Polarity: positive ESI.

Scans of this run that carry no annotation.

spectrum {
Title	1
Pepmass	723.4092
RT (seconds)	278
723.3987, 100
215.1285, 83
721.4127, 69
720.3926, 37
720.9081, 34
133.0869, 22
393.2324, 17
216.1285, 15
177.1124, 15
719.4207, 15
184.0734, 15
347.2070, 13
89.0664, 13
655.3982, 13
}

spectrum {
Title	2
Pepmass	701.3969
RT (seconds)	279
215.1301, 100
699.3483, 75
699.3995, 65
133.0840, 47
698.3660, 32
699.8897, 30
698.8720, 22
698.3116, 22
171.1388, 20
259.1527, 18
89.0590, 17
685.8748, 17
137.0950, 17
642.2860, 16
}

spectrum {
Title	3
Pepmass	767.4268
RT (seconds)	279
215.1279, 100
767.4241, 96
765.4372, 67
764.9225, 38
764.4099, 35
764.4921, 24
765.3752, 21
347.1988, 19
216.1245, 18
184.0770, 18
227.1266, 17
755.4594, 17
763.4579, 17
760.7620, 17
}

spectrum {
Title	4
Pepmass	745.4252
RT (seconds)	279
743.4321, 100
215.1292, 96
742.9138, 52
742.4039, 49
216.1327, 33
494.2548, 30
239.1476, 23
301.1603, 22
197.1200, 21
199.1302, 21
735.0003, 20
184.0759, 20
283.1622, 20
245.1413, 19
}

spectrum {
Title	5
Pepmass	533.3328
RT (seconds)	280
531.2976, 100
373.2226, 77
515.3181, 69
387.2389, 64
345.2293, 33
359.2406, 26
516.3193, 26
199.1332, 21
497.3056, 21
355.2147, 20
125.0985, 18
530.7943, 18
184.0733, 18
374.2195, 16
}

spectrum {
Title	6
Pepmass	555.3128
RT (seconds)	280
555.3178, 100
553.3405, 29
133.0866, 13
227.1271, 10
539.3557, 10
93.0683, 10
184.0757, 10
295.1732, 8
245.1304, 8
125.0918, 8
552.3065, 8
123.0812, 8
187.1141, 8
225.1220, 7
}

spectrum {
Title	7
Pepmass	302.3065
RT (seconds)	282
302.3069, 100
134.1184, 14
116.1097, 5
142.0773, 2
190.0974, 2
285.1866, 2
152.0464, 2
226.2655, 2
265.2253, 2
131.0898, 2
135.0793, 2
187.0905, 2
219.1089, 2
101.0607, 2
}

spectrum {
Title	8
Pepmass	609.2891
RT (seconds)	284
609.2880, 100
607.3314, 23
606.3514, 18
133.0842, 13
215.1283, 13
605.8265, 9
211.1405, 9
253.1405, 9
588.3369, 7
423.1996, 6
391.1701, 6
443.1683, 6
293.2211, 6
260.2300, 6
}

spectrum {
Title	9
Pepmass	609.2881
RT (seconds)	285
609.2908, 100
607.3447, 26
606.3395, 12
606.2927, 11
421.1790, 11
423.1970, 8
215.1319, 8
606.4065, 7
229.1367, 7
311.1497, 6
177.1186, 6
192.1098, 6
285.0186, 6
605.8209, 5
}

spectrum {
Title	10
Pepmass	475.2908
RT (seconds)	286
475.2893, 100
473.2592, 8
473.3017, 6
147.1184, 4
473.3453, 4
185.1383, 3
203.1440, 3
214.1906, 3
293.1994, 3
436.8969, 3
109.0987, 3
374.1503, 3
472.2681, 3
455.2365, 3
}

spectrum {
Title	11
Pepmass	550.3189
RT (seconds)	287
550.3140, 100
171.1402, 72
547.3563, 69
89.0597, 49
547.8143, 41
548.3560, 35
177.1154, 24
133.0854, 22
548.2975, 22
513.3208, 15
533.3006, 14
546.3194, 13
435.2506, 12
135.1093, 12
}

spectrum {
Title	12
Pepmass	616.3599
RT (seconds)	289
616.3562, 100
613.3633, 66
227.1301, 47
614.3571, 41
613.8602, 36
599.3499, 34
171.1364, 32
287.9511, 31
540.0041, 29
393.9681, 27
215.1284, 22
199.1336, 21
289.9456, 21
431.2584, 21
}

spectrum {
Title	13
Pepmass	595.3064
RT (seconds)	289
595.3104, 100
593.3306, 20
591.8561, 11
209.0793, 9
592.2971, 8
592.3472, 8
133.0855, 7
215.1303, 7
409.2199, 6
89.0603, 6
171.1361, 6
323.2574, 6
228.1372, 5
189.1109, 5
}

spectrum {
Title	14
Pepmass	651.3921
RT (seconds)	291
651.3863, 100
649.3583, 63
648.3991, 27
649.8603, 21
648.3574, 20
648.8854, 19
199.1328, 13
200.1327, 12
333.2039, 11
89.0644, 11
171.1400, 10
133.0850, 10
215.1264, 9
201.1172, 9
}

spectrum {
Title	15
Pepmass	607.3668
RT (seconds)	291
605.3293, 100
607.3611, 81
604.3880, 35
605.4025, 34
323.2616, 26
401.2227, 16
227.1271, 16
177.1098, 15
605.8361, 14
604.8592, 13
604.3224, 13
215.1248, 12
553.2904, 12
335.2197, 11
}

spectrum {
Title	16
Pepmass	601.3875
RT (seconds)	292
601.3882, 100
599.3679, 35
598.3498, 24
415.2358, 13
125.0976, 12
598.4506, 12
199.1444, 10
598.8463, 8
585.3410, 8
599.8408, 8
213.1142, 8
215.1425, 8
153.0901, 7
323.2209, 6
}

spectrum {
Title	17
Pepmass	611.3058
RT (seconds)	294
611.3066, 100
423.2006, 16
211.0954, 9
609.3173, 7
437.2165, 7
215.1253, 6
609.2864, 6
197.0780, 5
608.3348, 4
119.0861, 4
609.3671, 4
99.0431, 4
191.1107, 3
199.1328, 3
}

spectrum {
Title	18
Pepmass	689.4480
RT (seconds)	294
689.4421, 100
687.4329, 22
687.3744, 22
686.4197, 21
686.3648, 16
686.9075, 15
215.1282, 13
685.3978, 10
653.3657, 9
184.0701, 9
271.1524, 8
160.1139, 8
591.3506, 8
687.6895, 8
}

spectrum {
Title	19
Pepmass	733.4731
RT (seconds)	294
733.4703, 100
731.4441, 35
730.4213, 29
731.8948, 11
133.0847, 11
714.4132, 11
199.1290, 10
207.0571, 8
729.4467, 8
177.1183, 8
451.2715, 8
715.4135, 8
359.6562, 7
471.2509, 7
}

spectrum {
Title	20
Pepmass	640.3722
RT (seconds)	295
640.3718, 100
637.3289, 45
227.1325, 35
133.0885, 31
451.1672, 26
323.2620, 24
335.2228, 23
638.3721, 18
437.2585, 18
637.9938, 16
263.0765, 16
605.3401, 16
199.1325, 15
415.2261, 15
}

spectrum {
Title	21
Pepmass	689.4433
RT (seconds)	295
689.4456, 100
687.4362, 41
687.3939, 40
687.9089, 32
686.4135, 29
686.8978, 18
227.1278, 17
685.8989, 11
685.3790, 11
548.2891, 10
215.1318, 10
173.1306, 10
369.2226, 9
323.2244, 9
}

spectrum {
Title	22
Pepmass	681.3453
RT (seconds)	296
681.3444, 100
679.4017, 60
678.3848, 56
679.3244, 37
215.1303, 35
677.3577, 17
678.9619, 17
201.0899, 15
190.0962, 14
437.2023, 14
508.8023, 14
605.8697, 14
355.2022, 13
399.2020, 13
}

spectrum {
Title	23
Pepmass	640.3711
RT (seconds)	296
640.3720, 100
637.3260, 27
637.3613, 24
215.1271, 20
133.0852, 15
558.8014, 14
638.3403, 12
638.8675, 12
321.2468, 11
323.2610, 10
165.1297, 10
209.1158, 10
135.1155, 10
137.0921, 10
}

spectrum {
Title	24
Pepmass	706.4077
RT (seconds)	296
706.4067, 100
703.4316, 66
704.4321, 31
199.1320, 21
215.1271, 18
704.8936, 18
197.1168, 13
245.1395, 12
686.3866, 12
225.1884, 11
125.0926, 11
703.9111, 11
691.3862, 10
177.0563, 10
}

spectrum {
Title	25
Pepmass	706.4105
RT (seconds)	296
706.4075, 100
703.4154, 25
704.3921, 18
239.1611, 10
703.9072, 9
215.1272, 9
189.0479, 8
625.3361, 8
703.9351, 8
199.1353, 7
677.3999, 7
207.0605, 7
133.0925, 7
704.8929, 7
}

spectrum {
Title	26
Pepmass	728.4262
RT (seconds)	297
728.4207, 100
725.3971, 22
726.4069, 20
215.1273, 18
716.9283, 14
177.1276, 11
725.9442, 11
303.1777, 9
724.4402, 9
109.1037, 9
649.3792, 7
199.1334, 7
241.1474, 7
171.1034, 7
}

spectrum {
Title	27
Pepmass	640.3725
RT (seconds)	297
640.3723, 100
637.3276, 54
215.1269, 50
638.3586, 34
638.3207, 28
199.1305, 25
623.3630, 24
637.3984, 20
637.8688, 19
177.1011, 18
305.2479, 18
277.2183, 16
638.8623, 16
537.2724, 15
}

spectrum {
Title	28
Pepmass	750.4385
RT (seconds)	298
750.4427, 100
437.1978, 29
748.4346, 26
747.4380, 24
746.9014, 15
215.1259, 14
133.0829, 14
89.0603, 12
748.3448, 12
269.1370, 11
713.3860, 10
565.3200, 9
187.0985, 9
747.9198, 9
}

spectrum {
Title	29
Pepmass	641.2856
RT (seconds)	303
641.2850, 100
453.1800, 50
227.1263, 41
471.1901, 28
245.0715, 23
639.3330, 20
227.0592, 17
263.0796, 14
638.3529, 12
319.1104, 11
133.0856, 10
415.1640, 10
228.1339, 10
125.0955, 10
}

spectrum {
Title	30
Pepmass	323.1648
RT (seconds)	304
321.2039, 100
133.0656, 64
151.0772, 59
176.0829, 45
161.0564, 28
245.0695, 26
227.0608, 25
146.0736, 24
125.0944, 18
263.0854, 17
203.1047, 16
264.0837, 16
177.0907, 15
229.1194, 15
}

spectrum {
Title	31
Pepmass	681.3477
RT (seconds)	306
681.3488, 100
679.4615, 57
679.3971, 29
678.3935, 13
678.8918, 10
215.1286, 7
677.8965, 6
291.1960, 5
189.1114, 4
660.4135, 4
665.3656, 4
191.1046, 4
275.1566, 4
371.2378, 4
}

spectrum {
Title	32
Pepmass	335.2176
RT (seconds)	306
335.2208, 100
333.2008, 10
147.1055, 9
95.0859, 8
169.1257, 6
119.0798, 5
306.1402, 5
186.1077, 5
239.0411, 5
259.2290, 5
275.0684, 5
133.0986, 5
209.0988, 4
213.1522, 4
}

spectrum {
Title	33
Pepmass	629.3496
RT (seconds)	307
626.3270, 100
627.3634, 52
612.3463, 42
611.3432, 41
369.2249, 40
627.3249, 39
227.1292, 39
387.2388, 39
469.2385, 36
625.8506, 22
470.2454, 21
299.1484, 20
609.3571, 20
441.2495, 17
}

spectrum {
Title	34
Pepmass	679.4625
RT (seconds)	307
679.4623, 100
676.3569, 29
677.4183, 25
677.3669, 17
215.1246, 15
189.1106, 14
271.1576, 12
133.0851, 12
677.3170, 12
676.8560, 12
184.0698, 10
321.1836, 10
227.1287, 9
133.1021, 9
}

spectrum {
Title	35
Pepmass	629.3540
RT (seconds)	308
627.3467, 100
626.3232, 95
611.3427, 64
133.0854, 52
612.3448, 46
387.2373, 43
441.2492, 40
89.0587, 37
227.1320, 37
369.2305, 35
469.2409, 34
629.3520, 33
245.1372, 29
625.8552, 28
}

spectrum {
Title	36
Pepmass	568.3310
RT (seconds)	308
568.3249, 100
565.3700, 50
566.3099, 47
565.3172, 39
565.8303, 23
89.0583, 21
228.1283, 18
95.0844, 17
227.1308, 17
515.2886, 16
105.0706, 14
263.0804, 14
291.1956, 14
175.0984, 12
}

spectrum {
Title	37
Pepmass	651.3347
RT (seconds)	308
651.3312, 100
649.3643, 54
649.4376, 19
647.8677, 17
184.0734, 17
335.2177, 16
215.1295, 15
89.0610, 14
395.2253, 13
199.1333, 13
266.1371, 12
649.2660, 12
167.1413, 12
177.1018, 11
}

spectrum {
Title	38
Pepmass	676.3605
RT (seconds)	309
673.3694, 100
215.1259, 82
674.3758, 48
657.4183, 43
624.3624, 37
672.8649, 37
184.0737, 36
655.4200, 36
89.0612, 35
335.2171, 34
674.4348, 34
216.1316, 32
157.0681, 31
243.1277, 30
}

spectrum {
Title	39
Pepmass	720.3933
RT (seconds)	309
718.4047, 100
215.1297, 94
717.4427, 87
717.8819, 66
216.1300, 54
717.3647, 41
125.0985, 39
703.4279, 31
184.0738, 29
329.1912, 29
665.3701, 27
181.1211, 25
397.2133, 24
89.0616, 23
}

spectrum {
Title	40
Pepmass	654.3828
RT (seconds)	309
651.3370, 100
651.3785, 93
652.3643, 62
184.0721, 52
133.0829, 51
651.4386, 49
329.1614, 42
321.2416, 38
453.1905, 35
189.1118, 33
215.1208, 33
301.1949, 33
175.1535, 29
255.1724, 29
}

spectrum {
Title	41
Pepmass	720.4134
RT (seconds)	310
717.4004, 100
215.1270, 98
718.4129, 86
184.0771, 67
717.9020, 50
717.4513, 44
227.1318, 41
409.2416, 31
463.2964, 31
718.5173, 29
718.9041, 26
435.2422, 25
423.2591, 24
221.1385, 24
}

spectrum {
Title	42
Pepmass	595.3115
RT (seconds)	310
595.3139, 100
593.3251, 30
592.3649, 18
407.2135, 8
215.1310, 6
133.0848, 6
592.4216, 5
239.1557, 5
125.0970, 5
199.1276, 4
591.8524, 4
127.0733, 4
95.0854, 4
289.1736, 4
}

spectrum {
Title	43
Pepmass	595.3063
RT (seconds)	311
595.3101, 100
593.3237, 20
592.3528, 10
199.1304, 8
407.2005, 8
133.0851, 7
592.8619, 6
177.1132, 4
181.1269, 4
575.3467, 4
437.2199, 4
143.0839, 4
591.8636, 4
227.1268, 3
}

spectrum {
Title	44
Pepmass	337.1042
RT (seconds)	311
335.2220, 100
337.1081, 52
318.2157, 13
224.1057, 11
292.0804, 11
197.1328, 11
135.0772, 10
198.1218, 10
219.1086, 10
256.1287, 10
302.1975, 10
263.1173, 10
224.1555, 9
319.2016, 9
}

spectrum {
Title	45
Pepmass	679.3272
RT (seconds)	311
677.3945, 100
679.3338, 75
676.3815, 71
677.4390, 68
676.9292, 36
215.1264, 23
151.0766, 23
133.0847, 21
675.4387, 20
178.1157, 20
153.0920, 19
434.2384, 19
175.0764, 19
659.3937, 17
}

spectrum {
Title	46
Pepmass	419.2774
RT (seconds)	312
419.2757, 100
417.2569, 18
403.2640, 11
387.7090, 10
264.1137, 8
238.1188, 8
190.1644, 7
83.0464, 6
127.0723, 6
367.3027, 6
109.0679, 6
289.0851, 6
111.1193, 5
208.0378, 5
}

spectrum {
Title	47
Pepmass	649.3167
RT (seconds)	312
649.3246, 100
646.4208, 30
647.4054, 27
647.3690, 25
646.3565, 14
215.1297, 12
335.2149, 12
321.2462, 12
645.3910, 11
646.8420, 10
423.1883, 9
624.3579, 9
157.1259, 9
255.1271, 8
}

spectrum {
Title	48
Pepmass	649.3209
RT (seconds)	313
649.3210, 100
647.3535, 31
647.3902, 30
646.3904, 19
89.0615, 11
645.4125, 11
133.0893, 9
215.1273, 9
461.2191, 9
157.1171, 9
191.1127, 8
175.1130, 8
259.1609, 8
171.0757, 7
}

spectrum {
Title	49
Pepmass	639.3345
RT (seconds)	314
639.3408, 100
637.3526, 18
636.3857, 14
636.8868, 13
637.3095, 13
637.3809, 13
636.3516, 11
437.2201, 11
215.1398, 9
452.2353, 8
237.1101, 7
179.1053, 6
609.3134, 6
139.1158, 6
}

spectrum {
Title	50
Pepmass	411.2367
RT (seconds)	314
411.2399, 100
135.0793, 18
409.2133, 18
257.0448, 16
409.2589, 15
201.1457, 14
409.3076, 13
137.0935, 12
209.1119, 12
242.1402, 11
259.1129, 11
395.7588, 10
133.0845, 9
371.1229, 9
}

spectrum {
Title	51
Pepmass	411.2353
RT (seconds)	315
411.2395, 100
409.2357, 18
163.1135, 13
211.0967, 13
257.0526, 13
184.0755, 11
91.0505, 11
330.7182, 10
408.2810, 9
81.0199, 8
179.0794, 8
228.0943, 8
262.1297, 8
215.0604, 8
}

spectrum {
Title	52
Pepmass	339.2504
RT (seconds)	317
339.2522, 100
337.2366, 14
285.1604, 6
109.0983, 6
302.9637, 6
337.1475, 5
136.0834, 5
207.1408, 5
241.1407, 5
252.1372, 5
281.1846, 5
219.1301, 5
137.1018, 5
265.1015, 5
}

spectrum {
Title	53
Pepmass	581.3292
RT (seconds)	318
581.3292, 100
579.3343, 36
578.3367, 21
215.1278, 12
199.1341, 11
273.1877, 7
578.2820, 7
283.1855, 7
211.0916, 6
239.0960, 6
157.0865, 5
171.1361, 5
125.0955, 5
251.0814, 5
}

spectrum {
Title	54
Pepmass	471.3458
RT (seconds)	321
469.3077, 100
453.3305, 52
469.2777, 52
145.0990, 47
155.1446, 46
99.0514, 45
196.1200, 45
227.0651, 41
315.1452, 41
451.2106, 40
184.0721, 38
125.0606, 37
263.0599, 37
327.0806, 37
}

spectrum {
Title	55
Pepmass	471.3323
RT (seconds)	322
471.3299, 100
469.3043, 18
469.2819, 10
435.3265, 10
453.3371, 8
293.2049, 7
263.0815, 6
454.3292, 5
468.2986, 5
421.3048, 4
109.0658, 4
221.1638, 4
436.3284, 4
296.1328, 4
}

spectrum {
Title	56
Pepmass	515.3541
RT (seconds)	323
515.3562, 100
513.3428, 29
512.3415, 9
95.0893, 7
135.1189, 5
487.1849, 4
133.0835, 4
109.1025, 4
510.2643, 4
391.2375, 3
179.1104, 3
251.1236, 3
149.1349, 3
401.2256, 3
}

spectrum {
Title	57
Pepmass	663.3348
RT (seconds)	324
663.3386, 100
661.3881, 26
249.1107, 17
475.2309, 10
660.3755, 8
133.0836, 8
660.8983, 7
87.0458, 5
373.2249, 5
227.1321, 5
659.9016, 5
647.3715, 5
581.2964, 5
289.1384, 4
}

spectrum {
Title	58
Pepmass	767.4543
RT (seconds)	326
767.4556, 100
765.4437, 22
764.4421, 14
765.9528, 10
763.4172, 10
215.1300, 7
353.2269, 7
579.3525, 7
765.5660, 6
337.2436, 5
227.1238, 5
764.9510, 5
763.9384, 5
437.2154, 5
}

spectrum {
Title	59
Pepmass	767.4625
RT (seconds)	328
767.4544, 100
765.4410, 28
763.4183, 21
764.4541, 18
579.3483, 17
215.1281, 15
293.2065, 10
303.1328, 8
764.9554, 8
199.1321, 8
347.2219, 8
577.3384, 8
765.3582, 8
123.0444, 7
}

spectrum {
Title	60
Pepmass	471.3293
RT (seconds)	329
471.3315, 100
469.3139, 34
468.3121, 6
387.1361, 6
451.3027, 5
468.2755, 5
139.0762, 5
313.1742, 4
437.2624, 4
405.1653, 4
293.1747, 4
199.1732, 4
97.0633, 4
144.0926, 4
}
